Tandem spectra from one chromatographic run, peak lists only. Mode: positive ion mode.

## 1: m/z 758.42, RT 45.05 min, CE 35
strong (>30%): 714.42 740.54 741.50
medium (5-30%): 252.17 434.19 480.24 489.20 497.32 566.35 567.33 573.40 584.29 644.20 680.54 693.67 696.36 697.63 698.41 722.34 723.42 724.43 739.85

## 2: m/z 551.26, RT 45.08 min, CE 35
strong (>30%): 533.25 534.30
medium (5-30%): 252.15 347.26 363.21 437.29 438.24 505.36 506.39 515.21 516.30 523.37 532.56
weak (<5%): 324.23 365.21 381.22 409.29 456.99 466.18 507.22 522.74 531.04

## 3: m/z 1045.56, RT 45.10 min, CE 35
strong (>30%): 1015.63 1027.58 1028.61
medium (5-30%): 741.42 758.44 827.42 845.49 997.55 1001.62 1009.59 1010.84 1014.26 1026.86
weak (<5%): 584.42 634.39 698.48 914.55 930.79 931.79 959.74 971.44 1030.26

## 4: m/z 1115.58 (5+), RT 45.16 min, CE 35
strong (>30%): 1099.09 1099.89 1103.31 1229.01
medium (5-30%): 845.44 959.43 964.25 1056.31 1095.00 1096.56 1175.39 1184.02 1200.54 1213.09 1256.72 1257.51 1269.80 1286.04 1334.59 1343.51 1445.59 1446.56

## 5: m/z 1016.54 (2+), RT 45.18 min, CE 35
strong (>30%): 984.58 985.29
medium (5-30%): 812.97 844.57 845.40 927.44 932.53 959.42 975.93 976.75 999.34 1045.55 1201.78
weak (<5%): 758.50 923.50 933.57 958.80 987.59 998.42 1036.66 1046.70 1202.78

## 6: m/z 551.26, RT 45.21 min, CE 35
strong (>30%): 523.25 533.23 534.30
medium (5-30%): 252.16 347.24 363.24 437.37 438.19 505.08 506.21 515.06 516.16 531.10 532.53
weak (<5%): 306.21 324.16 365.23 409.33 414.35 456.94 466.16 507.07

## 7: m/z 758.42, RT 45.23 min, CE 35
strong (>30%): 714.47 739.74 740.54 741.51
medium (5-30%): 434.24 480.21 566.14 584.30 601.35 644.17 663.44 664.67 673.42 680.41 694.69 696.41 698.24 699.03 710.50 722.54 723.61 737.56

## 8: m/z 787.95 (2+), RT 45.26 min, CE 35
strong (>30%): 756.28
weak (<5%): 743.05 747.35 769.78 770.52 932.55 1045.69

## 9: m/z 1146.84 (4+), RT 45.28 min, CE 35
strong (>30%): 1126.85 1131.10
medium (5-30%): 848.35 932.53 958.65 964.11 1045.55 1115.02 1122.39 1126.20 1128.70 1129.74 1218.33 1256.85 1343.27 1413.76 1414.74 1436.95 1445.72 1449.48
weak (<5%): 844.78 1445.11

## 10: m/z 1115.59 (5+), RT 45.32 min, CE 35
strong (>30%): 1099.46 1100.22 1103.35 1229.10
medium (5-30%): 943.00 959.41 964.06 1043.59 1056.31 1098.85 1159.44 1175.45 1184.13 1200.38 1213.14 1256.89 1257.62 1286.10 1343.23 1344.22 1445.71 1446.66

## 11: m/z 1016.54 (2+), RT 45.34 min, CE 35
strong (>30%): 984.80
medium (5-30%): 812.70 844.66 927.13 959.36 976.10
weak (<5%): 756.08 758.62 845.57 927.73 932.47 987.52 997.55 998.68 1001.35 1045.57 1201.81

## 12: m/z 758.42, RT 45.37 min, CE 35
strong (>30%): 740.37 741.45
medium (5-30%): 359.10 479.35 480.26 521.36 566.35 567.33 573.43 601.33 602.38 621.86 643.86 693.32 696.08 698.39 713.46 714.42 722.17 723.48 724.41 739.45

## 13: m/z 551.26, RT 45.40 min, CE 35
strong (>30%): 523.26 533.21 534.22
medium (5-30%): 249.11 252.01 347.27 381.30 437.13 438.23 456.95 506.35 507.14 514.81 516.30 530.85 532.43
weak (<5%): 363.15 419.31 455.03 491.63 505.20 515.63

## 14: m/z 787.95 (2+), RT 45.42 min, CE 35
strong (>30%): 756.26
weak (<5%): 674.27 742.60 747.30 755.66 769.50 770.30 932.54 1045.68

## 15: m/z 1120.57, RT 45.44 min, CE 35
strong (>30%): 1007.56 1092.60 1101.89 1102.70 1103.73
medium (5-30%): 551.28 860.55 878.45 890.54 973.52 989.50 990.56 991.59 1005.57 1006.72 1021.66 1075.58 1084.62 1085.49 1086.90 1098.28 1106.68

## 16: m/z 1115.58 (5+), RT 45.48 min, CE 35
strong (>30%): 1099.45 1100.26 1103.44
medium (5-30%): 943.05 959.30 964.31 1043.65 1098.75 1102.71 1175.50 1200.61 1213.15 1224.97 1228.75 1229.48 1256.90 1257.68 1266.10 1285.95 1343.56 1414.12 1446.14

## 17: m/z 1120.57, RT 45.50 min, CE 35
strong (>30%): 1007.52 1092.62 1102.51 1103.62
medium (5-30%): 551.15 664.37 779.44 860.61 878.55 890.51 973.51 983.53 989.40 990.57 991.62 1006.64 1021.59 1074.40 1075.49 1085.59 1107.03 1107.87

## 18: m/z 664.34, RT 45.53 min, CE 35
strong (>30%): 636.38 646.37 647.37
medium (5-30%): 347.16 478.32 550.37 551.44 619.46 628.30 629.39 645.57
weak (<5%): 252.21 365.19 437.26 438.38 516.33 527.69 535.25 570.07 617.65 618.42 620.44

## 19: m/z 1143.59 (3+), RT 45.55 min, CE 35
strong (>30%): 959.93 1111.47 1123.90 1126.86 1127.91 1129.08 1129.73 1202.85 1437.66 1438.67 1439.54
medium (5-30%): 1045.65 1046.75 1123.09 1130.76 1176.09 1201.92 1213.81 1251.69 1289.67 1326.50 1429.67

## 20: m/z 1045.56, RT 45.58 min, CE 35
strong (>30%): 1027.66 1028.65
medium (5-30%): 521.37 634.33 741.43 758.49 827.69 845.58 932.01 983.48 997.65 1001.73 1009.75 1010.75 1015.56 1026.99
weak (<5%): 391.29 652.31 680.23 698.60 828.57 992.76

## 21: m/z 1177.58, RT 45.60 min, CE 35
strong (>30%): 878.47 1064.48 1149.67 1159.62 1160.62
medium (5-30%): 779.46 835.36 850.53 860.56 935.64 950.54 963.42 991.57 1045.84 1046.78 1048.60 1078.54 1102.61 1132.78 1141.48 1142.60 1158.56

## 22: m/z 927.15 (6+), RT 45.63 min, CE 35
strong (>30%): 758.46 780.65 854.09 858.73 882.54 900.62 904.06 911.10 968.58 972.80 1000.97 1008.61 1129.97 1138.34 1144.63 1157.73 1179.55 1201.17 1201.86
medium (5-30%): 762.34 957.57 1297.13

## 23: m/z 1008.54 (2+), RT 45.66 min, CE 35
strong (>30%): 836.57 932.45 951.20 971.48 990.75 991.87 1045.62 1084.66 1201.69
medium (5-30%): 758.42 779.92 837.21 845.41 893.97 933.52 942.30 943.05 976.07 989.54 1171.64 1314.87 1427.89

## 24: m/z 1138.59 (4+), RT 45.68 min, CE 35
strong (>30%): 1109.73 1119.71 1120.74
medium (5-30%): 786.55 836.84 899.55 951.13 982.70 1024.76 1025.65 1045.60 1066.30 1075.59 1091.71 1093.74 1094.86 1121.74 1123.69 1201.77 1250.94 1428.68 1437.65

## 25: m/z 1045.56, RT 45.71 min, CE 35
strong (>30%): 1001.67 1015.56 1027.67 1028.64
medium (5-30%): 521.26 698.60 741.43 758.63 845.68 983.50 997.66 1009.56 1010.61 1027.07
weak (<5%): 573.17 827.60 828.52 931.66 980.57 1003.51 1011.47 1016.51

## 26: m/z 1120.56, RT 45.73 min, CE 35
strong (>30%): 1007.05 1007.69 1092.71 1102.54 1103.51
medium (5-30%): 551.29 779.46 860.44 878.62 890.47 892.51 906.50 973.46 989.43 991.60 1005.62 1021.62 1075.54 1085.51 1092.11 1101.72 1104.59

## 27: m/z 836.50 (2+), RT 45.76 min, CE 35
strong (>30%): 601.38 627.44 740.56 758.50 827.84 932.53 1045.64 1046.76 1201.78
medium (5-30%): 628.48 658.10 714.49 715.21 741.63 780.35 817.78 818.56 819.27 896.53 914.58 933.59 1202.84

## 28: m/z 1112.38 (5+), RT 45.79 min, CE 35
strong (>30%): 932.54 958.69 959.36 1045.61 1053.06 1171.61 1195.91 1196.64 1201.91 1220.64 1224.44 1225.11 1252.99 1282.04 1343.68 1437.60
medium (5-30%): 836.84 952.73 1170.84 1251.43 1334.70 1438.35

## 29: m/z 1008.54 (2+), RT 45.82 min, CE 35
strong (>30%): 836.83 932.52 951.42 971.51 1045.62 1201.77
medium (5-30%): 601.60 758.49 780.00 845.54 933.65 942.51 972.59 976.43 990.66 991.54 992.30 1046.69 1084.67 1085.62 1202.81 1314.87

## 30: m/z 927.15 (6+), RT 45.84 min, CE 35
strong (>30%): 758.53 780.26 882.24 899.93 904.02 957.54 968.38 1138.75 1157.69 1179.35 1181.93 1196.44 1201.15
medium (5-30%): 854.07 858.47 900.60 972.69 990.89 1008.64 1110.40 1129.21 1144.02

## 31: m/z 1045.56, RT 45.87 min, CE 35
strong (>30%): 1027.65 1028.60
medium (5-30%): 521.26 741.52 758.45 827.55 845.55 983.59 997.53 1001.65 1009.65 1010.59 1015.64 1026.96
weak (<5%): 497.25 590.32 634.36 652.09 698.39 828.46 931.57 932.67

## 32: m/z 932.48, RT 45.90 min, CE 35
strong (>30%): 902.48 914.51 915.56
medium (5-30%): 521.34 698.35 741.45 758.50 780.50 870.21 882.19 884.61 885.66 888.50 895.65 896.51 897.51 903.62 904.89 909.74 910.90 913.23 919.64

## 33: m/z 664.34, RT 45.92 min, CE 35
strong (>30%): 636.38 646.42 647.37
medium (5-30%): 252.13 347.22 478.34 551.33 618.52 619.37 628.11 629.48 645.61
weak (<5%): 365.29 437.23 438.34 516.22 517.27 533.37 534.25 535.24 550.15 617.66

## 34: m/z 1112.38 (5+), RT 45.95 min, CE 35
strong (>30%): 932.61 951.35 959.07 1045.65 1053.22 1171.85 1196.16 1197.05 1202.04 1224.53 1225.28 1253.14 1282.11 1343.62 1438.04
medium (5-30%): 953.34 1201.39 1220.49 1250.97 1253.90 1332.15 1334.98

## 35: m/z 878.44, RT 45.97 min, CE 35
strong (>30%): 765.31 850.39 859.99 860.75 861.57
medium (5-30%): 480.39 551.22 579.42 650.43 664.39 666.25 692.44 747.51 748.46 749.46 761.36 763.46 779.39 832.73 833.55 842.61 843.49

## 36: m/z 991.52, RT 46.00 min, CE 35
strong (>30%): 878.56 963.63 972.93 973.63 974.59
medium (5-30%): 551.33 664.43 761.51 763.52 764.65 777.45 779.48 805.58 860.51 861.58 876.60 877.86 892.47 945.60 946.57 956.48 962.99

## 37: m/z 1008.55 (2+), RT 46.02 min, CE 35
strong (>30%): 836.53 932.52 951.28 971.50 976.45 992.08 1045.66 1084.62 1201.78
medium (5-30%): 758.42 780.29 827.65 837.19 845.54 942.21 943.10 987.76 990.47 991.28 1171.64 1202.80 1314.85

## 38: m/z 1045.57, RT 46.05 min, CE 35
strong (>30%): 1027.62
medium (5-30%): 521.27 758.43 845.46 983.55 997.47 1001.64 1009.71 1010.83 1015.66 1026.39 1028.66
weak (<5%): 634.49 652.23 698.58 741.51 827.60 828.57 931.09 932.79 980.59 1029.59

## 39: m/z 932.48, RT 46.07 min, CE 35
strong (>30%): 902.62 914.55 915.54
medium (5-30%): 359.18 497.33 521.16 698.55 741.37 758.53 794.01 827.66 858.51 867.53 879.60 884.50 888.68 896.53 897.52 901.05 903.62 904.69 913.45

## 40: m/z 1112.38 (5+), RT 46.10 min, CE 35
strong (>30%): 959.32 1053.35 1196.28 1225.08 1253.27 1282.13 1437.90
medium (5-30%): 836.95 932.55 951.78 1045.74 1171.39 1172.01 1201.33 1202.03 1220.86 1251.18 1259.02 1281.36 1334.69 1343.86 1439.17

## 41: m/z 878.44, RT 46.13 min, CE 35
strong (>30%): 765.43 850.50 860.65 861.50
medium (5-30%): 551.32 579.39 650.40 651.44 664.34 666.29 692.40 748.40 761.37 763.49 764.78 779.44 832.47 833.45 842.80 843.50 849.84 859.82

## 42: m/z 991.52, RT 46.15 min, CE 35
strong (>30%): 878.52 963.58 973.53 974.53
medium (5-30%): 480.19 551.33 664.32 692.29 761.42 763.56 805.47 860.46 861.49 876.59 877.78 892.50 945.83 946.60 947.59 956.51 962.88 972.73

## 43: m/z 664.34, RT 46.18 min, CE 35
strong (>30%): 636.35 646.36 647.32
medium (5-30%): 347.22 365.28 478.34 550.23 551.27 611.08 619.25 620.46 628.20 629.41 645.57
weak (<5%): 252.19 437.20 476.20 533.41 534.27 535.30 579.21 617.70

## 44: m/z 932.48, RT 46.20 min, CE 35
strong (>30%): 888.53 902.67 914.52 915.49
medium (5-30%): 521.13 698.35 723.21 740.28 741.52 758.47 817.87 827.69 872.55 882.19 884.60 896.14 897.55 903.76 908.72 911.09 913.68 917.08

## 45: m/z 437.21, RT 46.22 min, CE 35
strong (>30%): 249.12 267.10 409.20 419.25
medium (5-30%): 155.99 221.15 251.24 264.22 290.19 324.16 343.12 352.22 391.12 392.27 393.12 418.63 420.30
weak (<5%): 205.93 263.28 306.11 323.25 401.16

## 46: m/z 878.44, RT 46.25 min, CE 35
strong (>30%): 765.49 850.54 860.65 861.50
medium (5-30%): 551.31 579.39 650.45 651.48 664.39 666.33 692.34 748.42 749.44 761.39 763.47 764.88 779.42 832.56 833.48 843.43 849.93 859.94

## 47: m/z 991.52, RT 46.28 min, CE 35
strong (>30%): 877.93 878.55 963.43 972.76 973.62 974.55
medium (5-30%): 551.21 664.36 692.34 761.48 763.67 777.40 805.32 850.59 859.67 860.49 861.53 874.49 876.60 892.57 946.59 956.51

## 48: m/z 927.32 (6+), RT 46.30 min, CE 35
strong (>30%): 758.59 812.81 858.57 896.63 900.17 903.62 904.47 968.43 1008.51 1129.39 1138.21 1144.29 1196.64 1201.10
medium (5-30%): 780.09 854.19 882.18 908.87 911.25 915.60 1157.88 1179.24

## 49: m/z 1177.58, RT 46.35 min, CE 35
strong (>30%): 878.42 1064.51 1149.63 1159.63 1160.56
medium (5-30%): 761.41 860.46 935.48 963.66 973.48 991.66 1046.47 1048.57 1078.63 1102.47 1131.88 1132.69 1142.50 1149.00 1155.11 1156.04 1158.83

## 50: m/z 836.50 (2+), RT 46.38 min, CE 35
strong (>30%): 601.68 627.48 740.62 758.57 818.79 932.58 1045.60 1201.80
medium (5-30%): 628.55 658.12 714.52 715.15 722.21 741.61 780.20 817.83 827.55 828.24 914.55 933.57 1046.56 1202.92

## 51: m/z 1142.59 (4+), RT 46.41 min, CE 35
strong (>30%): 932.61 958.88 1045.57 1126.91 1201.13 1201.87 1212.87 1251.27 1258.82 1437.29 1438.07
medium (5-30%): 836.87 1035.84 1075.70 1125.99 1202.86 1207.13 1213.60 1288.98 1332.24 1337.88 1429.52

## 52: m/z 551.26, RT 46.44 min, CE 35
strong (>30%): 523.17 533.26 534.28
medium (5-30%): 252.13 347.31 363.12 437.17 438.19 506.28 516.29 532.42
weak (<5%): 249.05 306.18 324.17 365.25 381.24 409.21 480.31 505.27 507.27 514.71 515.50

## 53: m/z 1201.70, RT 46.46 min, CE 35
strong (>30%): 1141.68 1157.76 1183.80 1184.76
medium (5-30%): 758.50 826.62 836.70 845.50 932.68 940.55 951.86 1009.55 1027.60 1044.66 1045.66 1123.72 1124.66 1153.62 1165.82 1166.75 1171.84 1183.11

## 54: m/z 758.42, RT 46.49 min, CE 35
strong (>30%): 714.45 740.51 741.44
medium (5-30%): 480.24 497.34 548.30 549.36 566.46 567.39 601.20 661.51 680.51 696.42 697.47 698.52 711.89 713.19 722.39 723.49 724.57 728.52 739.74

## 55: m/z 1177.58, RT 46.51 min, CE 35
strong (>30%): 878.57 1064.50 1102.68 1149.54 1159.10 1159.73 1160.60
medium (5-30%): 779.44 832.46 860.46 935.52 947.50 963.47 973.31 991.55 1046.61 1047.58 1078.52 1132.58 1133.69 1141.56 1142.61

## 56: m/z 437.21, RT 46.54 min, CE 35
strong (>30%): 249.08 267.07 409.17 418.60 419.28
medium (5-30%): 156.11 206.05 221.13 251.06 263.35 264.25 290.27 324.12 343.12 352.22 391.14 392.25 393.11 401.01 416.91 420.13
weak (<5%): 323.22

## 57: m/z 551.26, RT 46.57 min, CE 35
strong (>30%): 533.09 534.20
medium (5-30%): 252.01 347.21 363.11 437.30 438.22 506.23 515.21 516.30 523.25
weak (<5%): 249.11 267.25 324.24 365.30 381.18 409.28 419.28 456.94 466.41 505.23 507.23

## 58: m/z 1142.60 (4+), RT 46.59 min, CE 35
strong (>30%): 932.53 1045.62 1126.69 1127.35 1201.51 1338.14 1429.06 1437.69 1438.73
medium (5-30%): 758.51 836.82 952.00 958.71 959.46 1046.68 1122.42 1175.86 1202.29 1212.91 1213.70 1251.27 1265.49

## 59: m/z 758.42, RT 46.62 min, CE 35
strong (>30%): 714.47 740.54 741.50
medium (5-30%): 434.19 436.25 479.16 480.22 497.43 566.41 567.45 584.38 590.52 601.36 602.49 644.04 662.47 680.40 696.45 698.53 722.34 723.50 739.66

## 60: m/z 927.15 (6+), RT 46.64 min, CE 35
strong (>30%): 758.44 858.45 882.07 900.11 903.61 968.28 1138.41 1157.87 1179.48 1196.71 1201.18
medium (5-30%): 780.00 853.94 904.22 909.19 911.01 957.26 972.87 1110.56 1130.06 1144.33 1181.92

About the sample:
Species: Homo sapiens
Instrument: Thermo LTQ XL
Preparation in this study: Sweat pooled, frozen, lyophilized; SDS-PAGE in 2 gels (175 ug peptides or 2 ug protein), slices excised, in-gel digested, reversed-phase nanoLC-MS/MS (Easy-Spray PepMap) on LTQ XL.
This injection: treatment: exercise on treadmill; fraction: gel slice 11; material: sweat; method: gel loaded with 175ug_Peptide; chromatography: Reversed phase; Easy-Spray PepMap 50µm x 150µm, 100Å, 2µm
Dataset: The in-gel proteomic characterization of exercise-induced sweat - (part III)
Accession: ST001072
